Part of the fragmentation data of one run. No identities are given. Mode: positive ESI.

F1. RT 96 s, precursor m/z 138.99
| m/z | rel. int. |
|---|---|
| 115.970 | 100 |
| 121.028 | 13 |
| 111.081 | 5 |
| 121.101 | 5 |

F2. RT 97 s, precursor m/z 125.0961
| m/z | rel. int. |
|---|---|
| 125.096 | 100 |
| 107.086 | 67 |
| 105.070 | 7 |

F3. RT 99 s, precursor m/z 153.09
| m/z | rel. int. |
|---|---|
| 107.086 | 100 |
| 153.091 | 90 |
| 135.080 | 72 |
| 111.081 | 54 |
| 111.044 | 49 |
| 125.096 | 47 |
| 125.060 | 41 |
| 135.117 | 40 |
| 109.101 | 38 |
| 109.065 | 25 |
| 121.029 | 24 |
| 135.044 | 19 |
| 117.070 | 12 |
| 129.986 | 12 |
| 105.070 | 9 |
| 107.049 | 5 |

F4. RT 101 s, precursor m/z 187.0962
| m/z | rel. int. |
|---|---|
| 123.080 | 100 |
| 151.075 | 21 |
| 141.091 | 16 |
| 105.070 | 12 |
| 187.096 | 9 |
| 169.086 | 8 |

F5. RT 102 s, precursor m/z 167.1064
| m/z | rel. int. |
|---|---|
| 167.106 | 100 |
| 149.096 | 88 |
| 107.086 | 82 |
| 121.101 | 52 |
| 109.065 | 45 |
| 105.034 | 44 |
| 125.096 | 27 |
| 149.060 | 23 |
| 143.974 | 17 |
| 131.085 | 14 |
| 149.023 | 14 |
| 121.065 | 13 |
| 123.081 | 11 |
| 115.970 | 11 |
| 125.060 | 10 |
| 139.111 | 10 |
| 105.070 | 10 |
| 138.986 | 9 |

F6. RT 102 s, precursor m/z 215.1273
| m/z | rel. int. |
|---|---|
| 179.107 | 100 |
| 155.106 | 88 |
| 127.112 | 82 |
| 151.112 | 82 |
| 197.117 | 64 |
| 137.096 | 41 |
| 161.096 | 34 |
| 133.101 | 33 |
| 215.126 | 32 |
| 119.086 | 27 |
| 109.065 | 26 |
| 109.101 | 22 |
| 129.055 | 21 |
| 107.086 | 21 |
| 111.081 | 20 |
| 127.076 | 12 |
| 101.060 | 10 |
| 139.075 | 10 |

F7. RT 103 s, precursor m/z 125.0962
| m/z | rel. int. |
|---|---|
| 125.096 | 100 |
| 107.086 | 72 |
| 105.070 | 8 |
| 109.065 | 4 |

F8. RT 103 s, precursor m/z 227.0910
| m/z | rel. int. |
|---|---|
| 181.049 | 100 |
| 155.070 | 75 |
| 140.047 | 45 |
| 209.081 | 33 |
| 123.081 | 22 |
| 151.112 | 15 |
| 209.116 | 12 |
| 123.044 | 12 |
| 227.092 | 11 |
| 209.154 | 10 |
| 109.102 | 10 |
| 125.096 | 9 |
| 167.070 | 9 |
| 121.101 | 9 |
| 107.086 | 9 |
| 133.101 | 8 |
| 109.065 | 8 |
| 191.106 | 7 |

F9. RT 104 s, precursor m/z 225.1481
| m/z | rel. int. |
|---|---|
| 207.138 | 100 |
| 149.096 | 71 |
| 123.081 | 68 |
| 121.101 | 48 |
| 189.127 | 34 |
| 139.075 | 33 |
| 119.086 | 33 |
| 161.132 | 32 |
| 125.096 | 31 |
| 107.086 | 29 |
| 109.065 | 28 |
| 165.127 | 26 |
| 167.106 | 25 |
| 147.117 | 25 |
| 225.145 | 24 |
| 207.101 | 23 |
| 111.081 | 23 |
| 179.143 | 21 |

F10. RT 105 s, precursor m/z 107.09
| m/z | rel. int. |
|---|---|
| 105.070 | 100 |

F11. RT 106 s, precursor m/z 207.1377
| m/z | rel. int. |
|---|---|
| 149.096 | 100 |
| 207.138 | 75 |
| 123.080 | 20 |
| 107.086 | 15 |
| 189.074 | 15 |
| 189.127 | 14 |
| 165.127 | 13 |
| 161.079 | 11 |
| 119.086 | 10 |
| 147.063 | 9 |
| 161.132 | 9 |
| 147.117 | 8 |
| 121.101 | 8 |
| 161.096 | 8 |
| 147.080 | 7 |
| 131.069 | 7 |
| 119.069 | 6 |
| 105.070 | 6 |

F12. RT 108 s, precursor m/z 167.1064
| m/z | rel. int. |
|---|---|
| 167.106 | 100 |
| 107.086 | 95 |
| 149.096 | 84 |
| 109.065 | 58 |
| 121.101 | 54 |
| 105.034 | 41 |
| 125.096 | 22 |
| 149.060 | 16 |
| 143.975 | 15 |
| 123.080 | 14 |
| 131.085 | 13 |
| 149.023 | 13 |
| 121.065 | 11 |
| 139.111 | 10 |
| 105.070 | 9 |
| 115.970 | 9 |
| 125.060 | 8 |
| 125.986 | 7 |

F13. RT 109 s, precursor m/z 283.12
| m/z | rel. int. |
|---|---|
| 265.141 | 100 |

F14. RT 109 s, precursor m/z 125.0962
| m/z | rel. int. |
|---|---|
| 125.096 | 100 |
| 107.086 | 71 |
| 105.070 | 7 |
| 109.065 | 4 |

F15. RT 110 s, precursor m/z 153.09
| m/z | rel. int. |
|---|---|
| 107.086 | 100 |
| 153.091 | 90 |
| 135.080 | 71 |
| 111.081 | 69 |
| 125.096 | 56 |
| 135.116 | 36 |
| 109.101 | 33 |
| 109.065 | 27 |
| 111.044 | 17 |
| 135.044 | 16 |
| 121.029 | 16 |
| 117.070 | 15 |
| 125.060 | 15 |
| 107.050 | 7 |

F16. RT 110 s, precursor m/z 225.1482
| m/z | rel. int. |
|---|---|
| 149.096 | 100 |
| 207.138 | 99 |
| 123.080 | 88 |
| 121.101 | 50 |
| 119.086 | 43 |
| 107.086 | 38 |
| 125.096 | 33 |
| 167.106 | 31 |
| 161.132 | 30 |
| 109.065 | 30 |
| 165.127 | 30 |
| 139.075 | 29 |
| 147.117 | 28 |
| 189.127 | 27 |
| 137.096 | 26 |
| 111.081 | 24 |
| 179.143 | 22 |
| 225.145 | 21 |

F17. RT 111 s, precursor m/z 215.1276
| m/z | rel. int. |
|---|---|
| 127.112 | 100 |
| 155.107 | 89 |
| 179.106 | 69 |
| 151.111 | 63 |
| 197.117 | 54 |
| 133.101 | 36 |
| 137.096 | 32 |
| 215.126 | 30 |
| 109.101 | 27 |
| 111.081 | 22 |
| 101.060 | 20 |
| 109.065 | 19 |
| 119.086 | 19 |
| 161.096 | 16 |
| 141.091 | 12 |
| 107.086 | 8 |
| 156.109 | 8 |
| 139.075 | 6 |

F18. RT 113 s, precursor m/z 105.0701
| m/z | rel. int. |
|---|---|
| 105.070 | 100 |
| 103.055 | 18 |

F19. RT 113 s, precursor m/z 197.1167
| m/z | rel. int. |
|---|---|
| 179.106 | 100 |
| 137.096 | 67 |
| 133.101 | 58 |
| 151.112 | 57 |
| 197.117 | 49 |
| 109.102 | 43 |
| 161.096 | 43 |
| 119.086 | 35 |
| 109.065 | 32 |
| 105.070 | 26 |
| 107.086 | 23 |
| 151.075 | 19 |
| 123.117 | 19 |
| 179.070 | 16 |
| 137.059 | 16 |
| 121.101 | 14 |
| 123.081 | 13 |
| 111.081 | 12 |

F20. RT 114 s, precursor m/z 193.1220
| m/z | rel. int. |
|---|---|
| 133.101 | 100 |
| 193.122 | 86 |
| 147.117 | 78 |
| 105.070 | 58 |
| 175.111 | 58 |
| 165.127 | 45 |
| 135.081 | 40 |
| 119.085 | 40 |
| 169.973 | 39 |
| 107.086 | 36 |
| 147.080 | 24 |
| 141.978 | 24 |
| 135.117 | 23 |
| 157.101 | 22 |
| 175.076 | 21 |
| 151.112 | 20 |
| 175.148 | 17 |
| 133.065 | 16 |

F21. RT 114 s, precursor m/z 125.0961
| m/z | rel. int. |
|---|---|
| 125.096 | 100 |
| 107.086 | 40 |
| 105.070 | 5 |
| 109.065 | 3 |

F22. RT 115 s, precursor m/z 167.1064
| m/z | rel. int. |
|---|---|
| 167.106 | 100 |
| 107.086 | 91 |
| 149.096 | 83 |
| 109.065 | 52 |
| 121.101 | 46 |
| 105.034 | 39 |
| 125.096 | 23 |
| 131.085 | 14 |
| 149.060 | 13 |
| 123.081 | 13 |
| 105.070 | 10 |
| 143.975 | 9 |
| 139.112 | 8 |
| 121.065 | 8 |
| 149.023 | 7 |
| 115.970 | 6 |
| 125.060 | 6 |
| 123.117 | 5 |

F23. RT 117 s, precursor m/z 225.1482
| m/z | rel. int. |
|---|---|
| 207.138 | 100 |
| 149.096 | 98 |
| 123.081 | 89 |
| 121.101 | 57 |
| 139.075 | 52 |
| 119.086 | 50 |
| 161.132 | 42 |
| 165.127 | 40 |
| 107.086 | 35 |
| 189.127 | 32 |
| 109.065 | 31 |
| 125.096 | 31 |
| 167.106 | 31 |
| 137.096 | 28 |
| 147.117 | 25 |
| 179.143 | 24 |
| 225.145 | 23 |
| 111.081 | 22 |

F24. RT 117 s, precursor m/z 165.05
| m/z | rel. int. |
|---|---|
| 147.044 | 100 |
| 141.978 | 44 |
| 119.049 | 16 |
| 118.963 | 7 |
| 123.080 | 6 |

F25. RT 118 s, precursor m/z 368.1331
| m/z | rel. int. |
|---|---|
| 206.081 | 100 |
| 188.070 | 63 |
| 160.076 | 57 |
| 248.091 | 45 |
| 332.112 | 36 |
| 202.086 | 33 |
| 130.065 | 26 |
| 230.081 | 25 |
| 172.075 | 24 |
| 218.081 | 21 |
| 184.075 | 19 |
| 156.080 | 16 |
| 257.104 | 14 |
| 118.065 | 14 |
| 146.060 | 12 |
| 170.060 | 11 |
| 314.101 | 10 |
| 147.044 | 9 |

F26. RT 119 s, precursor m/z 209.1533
| m/z | rel. int. |
|---|---|
| 123.080 | 100 |
| 151.112 | 91 |
| 133.101 | 73 |
| 209.153 | 63 |
| 149.096 | 61 |
| 107.086 | 46 |
| 109.065 | 43 |
| 173.132 | 41 |
| 131.085 | 37 |
| 121.101 | 37 |
| 151.075 | 37 |
| 119.086 | 36 |
| 191.143 | 36 |
| 125.096 | 32 |
| 191.106 | 30 |
| 139.112 | 30 |
| 109.101 | 27 |
| 105.070 | 27 |

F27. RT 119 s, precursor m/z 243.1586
| m/z | rel. int. |
|---|---|
| 207.138 | 100 |
| 149.096 | 93 |
| 153.091 | 49 |
| 109.065 | 47 |
| 125.096 | 37 |
| 107.086 | 34 |
| 207.102 | 34 |
| 123.080 | 32 |
| 167.107 | 31 |
| 119.086 | 27 |
| 189.127 | 24 |
| 121.101 | 24 |
| 161.096 | 22 |
| 179.106 | 20 |
| 143.106 | 20 |
| 101.060 | 20 |
| 137.096 | 19 |
| 109.101 | 19 |

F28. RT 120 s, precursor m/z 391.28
| m/z | rel. int. |
|---|---|
| 149.023 | 100 |
| 229.066 | 13 |
| 228.063 | 7 |
| 167.034 | 6 |

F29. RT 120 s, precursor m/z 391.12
| m/z | rel. int. |
|---|---|
| 149.023 | 100 |
| 391.119 | 16 |
| 229.066 | 14 |
| 228.063 | 8 |
| 167.034 | 6 |

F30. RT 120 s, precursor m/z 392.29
| m/z | rel. int. |
|---|---|
| 149.023 | 100 |
| 150.026 | 52 |
| 223.039 | 9 |
| 230.068 | 8 |
| 228.063 | 8 |
| 364.097 | 7 |
| 167.034 | 6 |
| 229.066 | 5 |
| 244.055 | 5 |

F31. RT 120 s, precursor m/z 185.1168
| m/z | rel. int. |
|---|---|
| 121.101 | 100 |
| 139.112 | 63 |
| 167.106 | 45 |
| 185.117 | 32 |
| 107.086 | 28 |
| 149.096 | 28 |
| 123.117 | 26 |
| 125.096 | 16 |
| 125.060 | 15 |
| 109.065 | 13 |
| 131.086 | 8 |
| 153.055 | 6 |
| 105.070 | 6 |

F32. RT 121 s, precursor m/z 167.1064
| m/z | rel. int. |
|---|---|
| 107.086 | 100 |
| 167.106 | 94 |
| 149.096 | 85 |
| 109.065 | 56 |
| 121.101 | 52 |
| 105.034 | 28 |
| 125.096 | 24 |
| 123.080 | 19 |
| 131.085 | 17 |
| 105.070 | 12 |
| 139.112 | 9 |
| 149.060 | 9 |
| 121.065 | 7 |
| 123.117 | 7 |
| 149.023 | 5 |
| 125.060 | 5 |
| 143.974 | 4 |

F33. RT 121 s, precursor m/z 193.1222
| m/z | rel. int. |
|---|---|
| 133.101 | 100 |
| 147.117 | 87 |
| 193.122 | 69 |
| 105.070 | 55 |
| 175.112 | 51 |
| 135.080 | 47 |
| 119.085 | 46 |
| 107.086 | 35 |
| 157.101 | 30 |
| 165.127 | 24 |
| 109.101 | 22 |
| 175.148 | 19 |
| 169.974 | 19 |
| 137.096 | 18 |
| 133.064 | 18 |
| 151.111 | 17 |
| 135.117 | 17 |
| 119.049 | 16 |

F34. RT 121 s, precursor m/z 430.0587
| m/z | rel. int. |
|---|---|
| 282.023 | 100 |
| 194.976 | 96 |
| 224.987 | 55 |
| 336.034 | 35 |
| 182.976 | 35 |
| 240.013 | 33 |
| 242.998 | 30 |
| 366.045 | 29 |
| 264.013 | 26 |
| 324.034 | 26 |
| 318.024 | 24 |
| 306.023 | 24 |
| 310.017 | 23 |
| 258.024 | 17 |
| 206.977 | 14 |
| 294.022 | 11 |
| 268.007 | 11 |
| 384.056 | 10 |

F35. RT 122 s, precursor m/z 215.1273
| m/z | rel. int. |
|---|---|
| 155.106 | 100 |
| 127.112 | 98 |
| 215.127 | 72 |
| 179.107 | 58 |
| 151.112 | 56 |
| 197.116 | 54 |
| 133.101 | 52 |
| 123.080 | 35 |
| 109.101 | 34 |
| 156.110 | 34 |
| 109.065 | 28 |
| 141.091 | 24 |
| 137.096 | 23 |
| 179.070 | 17 |
| 158.996 | 11 |
| 161.097 | 11 |
| 119.086 | 9 |
| 111.081 | 9 |

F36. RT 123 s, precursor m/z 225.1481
| m/z | rel. int. |
|---|---|
| 207.138 | 100 |
| 149.096 | 69 |
| 123.080 | 64 |
| 139.075 | 56 |
| 121.101 | 46 |
| 119.086 | 36 |
| 161.132 | 34 |
| 107.086 | 30 |
| 125.096 | 30 |
| 137.096 | 30 |
| 165.127 | 29 |
| 189.127 | 29 |
| 111.081 | 28 |
| 167.106 | 27 |
| 109.065 | 22 |
| 225.144 | 21 |
| 179.143 | 21 |
| 161.096 | 19 |

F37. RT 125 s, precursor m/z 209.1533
| m/z | rel. int. |
|---|---|
| 151.112 | 100 |
| 209.153 | 95 |
| 123.080 | 94 |
| 133.101 | 80 |
| 191.143 | 56 |
| 173.132 | 54 |
| 109.065 | 46 |
| 139.112 | 45 |
| 107.086 | 44 |
| 125.096 | 44 |
| 163.148 | 38 |
| 153.091 | 35 |
| 121.101 | 35 |
| 149.096 | 34 |
| 119.086 | 31 |
| 131.086 | 29 |
| 145.101 | 29 |
| 149.132 | 29 |

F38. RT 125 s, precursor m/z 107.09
| m/z | rel. int. |
|---|---|
| 105.070 | 100 |

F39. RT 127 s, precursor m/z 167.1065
| m/z | rel. int. |
|---|---|
| 167.106 | 100 |
| 149.096 | 98 |
| 107.086 | 85 |
| 109.065 | 41 |
| 121.101 | 37 |
| 105.034 | 20 |
| 125.096 | 17 |
| 131.085 | 11 |
| 123.081 | 10 |
| 105.070 | 6 |
| 149.060 | 6 |
| 139.112 | 5 |
| 121.065 | 4 |

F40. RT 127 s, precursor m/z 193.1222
| m/z | rel. int. |
|---|---|
| 147.117 | 100 |
| 105.070 | 71 |
| 133.101 | 59 |
| 175.111 | 50 |
| 193.122 | 47 |
| 119.086 | 45 |
| 107.086 | 37 |
| 135.080 | 30 |
| 133.065 | 23 |
| 157.101 | 22 |
| 161.060 | 20 |
| 147.080 | 18 |
| 119.049 | 17 |
| 175.148 | 17 |
| 151.112 | 16 |
| 137.096 | 15 |
| 109.101 | 13 |
| 169.973 | 13 |

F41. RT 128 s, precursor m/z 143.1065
| m/z | rel. int. |
|---|---|
| 125.096 | 100 |
| 107.086 | 47 |
| 143.107 | 26 |
| 120.024 | 22 |
| 101.096 | 19 |

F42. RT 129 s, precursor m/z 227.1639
| m/z | rel. int. |
|---|---|
| 123.080 | 100 |
| 151.112 | 98 |
| 109.101 | 97 |
| 209.154 | 66 |
| 125.096 | 56 |
| 133.101 | 52 |
| 127.112 | 40 |
| 191.143 | 37 |
| 173.132 | 35 |
| 121.101 | 33 |
| 107.086 | 32 |
| 149.132 | 28 |
| 209.117 | 27 |
| 135.080 | 21 |
| 127.075 | 20 |
| 153.091 | 20 |
| 163.111 | 19 |
| 119.086 | 19 |

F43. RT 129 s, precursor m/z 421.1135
| m/z | rel. int. |
|---|---|
| 259.061 | 100 |
| 421.113 | 27 |
| 213.055 | 11 |

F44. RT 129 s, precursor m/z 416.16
| m/z | rel. int. |
|---|---|
| 191.037 | 100 |
| 163.042 | 60 |
| 145.032 | 33 |
| 105.001 | 27 |
| 191.073 | 20 |
| 149.027 | 11 |
| 237.079 | 9 |
| 117.037 | 7 |
| 147.047 | 4 |

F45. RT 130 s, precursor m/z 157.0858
| m/z | rel. int. |
|---|---|
| 111.081 | 100 |
| 157.085 | 30 |
| 121.065 | 22 |
| 139.076 | 19 |
| 129.091 | 12 |
| 139.112 | 8 |

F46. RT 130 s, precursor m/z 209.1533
| m/z | rel. int. |
|---|---|
| 123.080 | 100 |
| 151.112 | 90 |
| 133.101 | 71 |
| 125.096 | 53 |
| 209.153 | 50 |
| 109.101 | 48 |
| 107.086 | 36 |
| 109.065 | 36 |
| 173.132 | 35 |
| 153.091 | 35 |
| 191.143 | 33 |
| 121.101 | 30 |
| 149.132 | 29 |
| 145.101 | 27 |
| 149.096 | 27 |
| 135.080 | 26 |
| 131.085 | 25 |
| 163.111 | 24 |

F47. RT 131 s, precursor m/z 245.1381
| m/z | rel. int. |
|---|---|
| 125.096 | 100 |
| 189.112 | 61 |
| 245.138 | 41 |
| 227.127 | 26 |
| 171.101 | 21 |
| 107.086 | 19 |
| 121.101 | 12 |
| 135.080 | 11 |
| 153.091 | 9 |
| 163.112 | 7 |
| 143.107 | 6 |
| 139.111 | 6 |
| 227.060 | 6 |
| 109.101 | 5 |
| 199.043 | 5 |
| 181.123 | 4 |
| 123.081 | 4 |

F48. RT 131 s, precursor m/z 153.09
| m/z | rel. int. |
|---|---|
| 153.091 | 100 |
| 107.086 | 100 |
| 135.080 | 71 |
| 111.081 | 65 |
| 125.096 | 46 |
| 109.101 | 29 |
| 135.117 | 28 |
| 109.065 | 19 |
| 117.070 | 15 |
| 111.044 | 14 |
| 125.060 | 8 |
| 121.029 | 8 |
| 107.049 | 7 |

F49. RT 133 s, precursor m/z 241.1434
| m/z | rel. int. |
|---|---|
| 125.096 | 100 |
| 123.080 | 91 |
| 241.141 | 91 |
| 107.086 | 88 |
| 223.132 | 88 |
| 205.122 | 77 |
| 163.112 | 73 |
| 194.943 | 70 |
| 181.122 | 62 |
| 121.101 | 54 |
| 109.065 | 50 |
| 141.091 | 45 |
| 165.091 | 44 |
| 135.080 | 44 |
| 137.096 | 40 |
| 217.959 | 40 |
| 145.101 | 35 |
| 125.060 | 33 |

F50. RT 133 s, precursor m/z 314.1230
| m/z | rel. int. |
|---|---|
| 120.044 | 100 |
| 198.055 | 44 |
| 152.070 | 33 |
| 278.102 | 23 |
| 246.075 | 14 |
| 230.081 | 14 |
| 127.039 | 11 |
| 162.055 | 11 |
| 228.065 | 9 |
| 216.065 | 6 |
| 144.044 | 6 |
| 134.060 | 5 |
| 132.044 | 5 |

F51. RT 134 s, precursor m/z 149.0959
| m/z | rel. int. |
|---|---|
| 149.096 | 100 |
| 105.034 | 54 |
| 107.086 | 32 |
| 131.085 | 31 |
| 121.028 | 28 |
| 121.101 | 27 |
| 107.049 | 19 |
| 131.049 | 13 |
| 121.065 | 13 |
| 105.070 | 8 |
| 115.970 | 5 |
| 130.966 | 4 |
| 103.055 | 2 |
| 107.951 | 2 |

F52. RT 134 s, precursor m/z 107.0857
| m/z | rel. int. |
|---|---|
| 107.086 | 100 |
| 105.070 | 44 |
| 105.045 | 3 |

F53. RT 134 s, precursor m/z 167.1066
| m/z | rel. int. |
|---|---|
| 121.101 | 100 |
| 167.106 | 86 |
| 107.086 | 85 |
| 105.034 | 72 |
| 149.096 | 69 |
| 109.065 | 37 |
| 131.085 | 28 |
| 125.096 | 22 |
| 139.112 | 18 |
| 123.080 | 17 |
| 149.132 | 15 |
| 105.070 | 13 |
| 121.065 | 10 |
| 149.060 | 10 |
| 143.974 | 9 |
| 149.023 | 9 |
| 125.060 | 9 |
| 123.117 | 8 |

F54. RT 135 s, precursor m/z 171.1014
| m/z | rel. int. |
|---|---|
| 125.096 | 100 |
| 107.086 | 65 |
| 135.080 | 11 |
| 111.081 | 10 |
| 143.106 | 10 |
| 153.091 | 10 |
| 171.101 | 7 |
| 101.096 | 7 |
| 109.101 | 5 |
| 109.065 | 4 |

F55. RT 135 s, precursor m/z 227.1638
| m/z | rel. int. |
|---|---|
| 123.080 | 100 |
| 109.101 | 84 |
| 151.112 | 76 |
| 209.153 | 48 |
| 133.101 | 39 |
| 127.112 | 35 |
| 125.096 | 30 |
| 191.143 | 29 |
| 173.132 | 28 |
| 121.101 | 22 |
| 149.132 | 21 |
| 107.086 | 19 |
| 135.080 | 17 |
| 119.086 | 15 |
| 153.091 | 13 |
| 209.118 | 12 |
| 127.075 | 12 |
| 149.096 | 11 |

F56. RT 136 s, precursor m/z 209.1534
| m/z | rel. int. |
|---|---|
| 123.081 | 100 |
| 151.112 | 73 |
| 125.096 | 49 |
| 133.101 | 44 |
| 209.153 | 32 |
| 173.132 | 23 |
| 109.101 | 23 |
| 107.086 | 22 |
| 149.132 | 21 |
| 191.143 | 21 |
| 121.101 | 20 |
| 109.065 | 19 |
| 153.091 | 19 |
| 135.080 | 18 |
| 191.106 | 15 |
| 131.086 | 15 |
| 149.096 | 15 |
| 163.112 | 14 |

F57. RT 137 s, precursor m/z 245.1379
| m/z | rel. int. |
|---|---|
| 125.096 | 100 |
| 189.112 | 65 |
| 245.138 | 41 |
| 227.127 | 29 |
| 107.086 | 19 |
| 171.101 | 18 |
| 227.058 | 11 |
| 135.080 | 10 |
| 121.101 | 10 |
| 153.091 | 8 |
| 163.112 | 7 |
| 143.107 | 5 |
| 139.112 | 5 |
| 199.044 | 5 |

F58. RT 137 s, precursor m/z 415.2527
| m/z | rel. int. |
|---|---|
| 133.086 | 100 |
| 245.069 | 44 |
| 263.080 | 25 |
| 177.112 | 11 |
| 227.058 | 8 |
| 199.181 | 6 |

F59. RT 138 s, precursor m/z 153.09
| m/z | rel. int. |
|---|---|
| 153.091 | 100 |
| 107.086 | 91 |
| 111.081 | 78 |
| 135.080 | 75 |
| 125.096 | 61 |
| 135.117 | 29 |
| 117.070 | 21 |
| 109.101 | 20 |
| 109.065 | 18 |
| 111.044 | 14 |
| 105.070 | 6 |
| 107.049 | 6 |
| 125.060 | 6 |
| 121.029 | 5 |
| 135.044 | 4 |

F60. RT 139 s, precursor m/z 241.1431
| m/z | rel. int. |
|---|---|
| 107.086 | 100 |
| 125.096 | 95 |
| 163.111 | 21 |
| 194.943 | 21 |
| 241.141 | 20 |
| 223.132 | 20 |
| 123.081 | 18 |
| 205.122 | 18 |
| 121.101 | 18 |
| 109.065 | 15 |
| 137.096 | 14 |
| 181.122 | 14 |
| 165.091 | 13 |
| 217.959 | 12 |
| 139.111 | 12 |
| 183.102 | 12 |
| 143.106 | 12 |
| 159.117 | 10 |

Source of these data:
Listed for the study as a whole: Homo sapiens, Felis catus
MS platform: qExactive
Preparation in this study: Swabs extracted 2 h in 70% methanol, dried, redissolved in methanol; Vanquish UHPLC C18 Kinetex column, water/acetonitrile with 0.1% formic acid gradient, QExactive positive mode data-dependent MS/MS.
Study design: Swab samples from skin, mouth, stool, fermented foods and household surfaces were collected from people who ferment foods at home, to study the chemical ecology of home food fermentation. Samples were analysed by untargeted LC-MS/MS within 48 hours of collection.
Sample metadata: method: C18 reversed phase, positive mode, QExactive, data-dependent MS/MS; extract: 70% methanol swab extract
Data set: Fermentation Festival Samples GNPS
Tags: Fermentation
MassIVE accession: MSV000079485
